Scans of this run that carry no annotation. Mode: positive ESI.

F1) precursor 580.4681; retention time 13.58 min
580.4699 / 100
578.7101 / 13
381.2764 / 10
565.2468 / 8
173.0909 / 7
99.0426 / 7
380.2647 / 7
251.0212 / 7
325.0958 / 6
355.0496 / 6
262.0648 / 6
312.9870 / 6
128.0494 / 6
309.2006 / 6
485.2574 / 6
509.3054 / 6
115.0885 / 6
486.2948 / 6

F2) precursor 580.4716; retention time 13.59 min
580.4686 / 100
380.2732 / 15
210.0708 / 8
282.3132 / 6
157.1158 / 5
223.1528 / 5
121.0789 / 5
321.3097 / 5
207.2283 / 5
199.0688 / 4
381.2801 / 4
215.1736 / 4
164.1154 / 4
197.0944 / 4
372.1435 / 4
411.1218 / 4
259.1321 / 4
444.3488 / 4

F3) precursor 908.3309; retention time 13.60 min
355.1016 / 100
429.1258 / 92
239.1149 / 64
299.0899 / 61
359.0645 / 47
356.1030 / 43
225.0591 / 34
430.1299 / 31
300.0890 / 29
360.0599 / 24
431.1283 / 23
415.0797 / 23
240.1205 / 23
285.0347 / 20
167.0681 / 17
221.1049 / 16
361.0572 / 12
503.1582 / 9

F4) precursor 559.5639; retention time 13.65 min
559.5684 / 100
322.2740 / 13
132.0797 / 12
557.4904 / 10
245.1367 / 7
469.3151 / 7
517.3605 / 7
255.0545 / 7
517.4598 / 6
109.1108 / 6
193.0986 / 6
277.1635 / 6
235.1431 / 6
307.1401 / 6
160.0632 / 6
312.1465 / 6
351.1815 / 6
467.1426 / 5

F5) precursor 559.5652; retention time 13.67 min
559.5697 / 100
130.0725 / 12
557.4788 / 11
322.2705 / 8
368.2037 / 8
359.0626 / 8
103.1291 / 7
111.1245 / 7
475.3387 / 7
163.1295 / 6
279.0696 / 6
177.1141 / 6
135.0975 / 6
167.0903 / 6
309.2782 / 6
420.1494 / 6
300.0146 / 6
144.1027 / 5

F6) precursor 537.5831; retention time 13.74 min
282.3032 / 100
299.3310 / 26
281.3219 / 25
381.3179 / 12
283.0541 / 11
96.9329 / 11
123.0911 / 11
267.0641 / 9
212.0846 / 8
273.1606 / 8
479.4297 / 8
177.0707 / 8
237.1395 / 8
283.3140 / 8
423.2448 / 8
131.0185 / 8
322.0837 / 8
193.0573 / 8

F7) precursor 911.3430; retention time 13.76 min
355.1015 / 100
239.1164 / 100
359.0587 / 78
356.0996 / 75
431.1277 / 68
429.1296 / 64
299.0878 / 62
430.1267 / 62
360.0598 / 60
357.1006 / 53
167.0717 / 49
225.0620 / 47
240.1178 / 42
361.0606 / 41
300.0899 / 39
221.1029 / 26
301.0887 / 25
241.1137 / 25

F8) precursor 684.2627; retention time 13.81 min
359.0616 / 100
225.0638 / 63
355.1017 / 62
429.1230 / 60
167.0702 / 59
360.0595 / 48
341.0506 / 39
356.1008 / 38
239.1156 / 36
285.0354 / 30
361.0630 / 26
226.0585 / 26
223.0831 / 22
378.0771 / 21
495.3113 / 20
551.3704 / 20
431.1302 / 18
430.1244 / 18

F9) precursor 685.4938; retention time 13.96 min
685.4946 / 100
248.0142 / 22
359.0682 / 12
137.0703 / 12
682.3350 / 11
123.0515 / 10
226.9742 / 9
239.1262 / 9
355.1089 / 8
183.1208 / 8
683.3552 / 7
484.1509 / 7
360.0588 / 7
295.1282 / 7
313.2971 / 7
277.1626 / 6
269.0927 / 6
301.2291 / 6

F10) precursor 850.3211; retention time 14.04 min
355.1023 / 100
299.0924 / 50
371.1355 / 34
359.0634 / 28
356.1018 / 20
429.1295 / 19
297.1116 / 17
430.1303 / 16
226.9669 / 15
300.0872 / 15
372.1390 / 14
445.1676 / 14
167.0691 / 14
357.1024 / 13
415.0727 / 12
360.0558 / 9
303.0448 / 9
341.0500 / 9

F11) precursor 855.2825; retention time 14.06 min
855.2823 / 100
226.9687 / 13
371.1343 / 12
357.0969 / 12
355.0964 / 10
360.0586 / 9
356.0985 / 9
373.1281 / 9
359.0548 / 9
372.1375 / 8
300.0858 / 8
285.0354 / 7
223.0832 / 7
299.0927 / 7
361.0610 / 6
358.1110 / 6
430.1300 / 6
225.0654 / 5

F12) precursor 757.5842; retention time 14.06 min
757.5861 / 100
226.9688 / 26
362.9506 / 21
216.9451 / 20
420.9270 / 17
175.1462 / 15
502.9720 / 13
233.1904 / 12
352.9472 / 10
158.9787 / 9
417.0453 / 8
644.6856 / 8
693.0594 / 8
131.0237 / 7
309.0187 / 7
147.0190 / 7
186.1502 / 7
482.0492 / 7

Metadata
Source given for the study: Colostethus panamansis
Instrument: maXis
Extract: ethyl acetate
Setting: dorsal skin
Medium: R2A broth
Project: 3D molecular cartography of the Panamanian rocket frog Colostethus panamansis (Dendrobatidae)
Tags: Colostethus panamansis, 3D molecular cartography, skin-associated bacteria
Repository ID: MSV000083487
